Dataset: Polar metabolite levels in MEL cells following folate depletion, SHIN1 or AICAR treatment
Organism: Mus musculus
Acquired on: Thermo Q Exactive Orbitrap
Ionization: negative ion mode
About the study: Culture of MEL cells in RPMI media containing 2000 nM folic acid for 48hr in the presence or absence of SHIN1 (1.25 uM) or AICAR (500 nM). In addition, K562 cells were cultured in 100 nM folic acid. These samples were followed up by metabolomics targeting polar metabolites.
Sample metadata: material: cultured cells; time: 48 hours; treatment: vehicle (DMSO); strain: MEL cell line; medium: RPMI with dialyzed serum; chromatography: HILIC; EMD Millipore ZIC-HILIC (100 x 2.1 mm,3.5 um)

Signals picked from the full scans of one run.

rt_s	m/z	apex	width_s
159	74.991	2.0e5	9
159	92.021	1.6e5	13
159	74.025	1.0e5	36
159	109.029	8.9e4	14
159	112.988	7.6e4	14
159	136.004	7.2e4	14
159	160.025	6.6e4	14
159	269.077	6.1e4	27
159	342.083	6.0e4	40
160	258.061	7.4e5	23
160	247.045	4.9e5	13
160	310.041	2.0e5	13
160	267.062	1.7e5	29
160	227.019	1.5e5	24
160	184.061	1.5e5	14
160	320.098	1.3e5	33
160	873.673	9.7e4	80
160	307.030	7.5e4	16
160	808.602	6.8e4	82
160	331.030	6.6e4	29
160	135.045	6.3e4	32
160	88.040	6.0e4	17
160	335.062	5.9e4	22
160	93.001	5.9e4	6
162	345.046	7.3e5	17
162	126.032	4.9e5	11
162	299.040	3.4e5	19
162	272.041	2.6e5	40
162	138.019	2.3e5	13
162	127.003	1.8e5	14
162	210.004	1.3e5	23
162	453.088	1.3e5	14
162	211.024	1.1e5	24
162	198.077	9.6e4	13
162	280.046	9.2e4	19
162	834.624	8.2e4	52
162	110.012	7.2e4	9
162	167.035	6.2e4	16
162	371.060	6.2e4	19
163	301.056	3.2e5	19
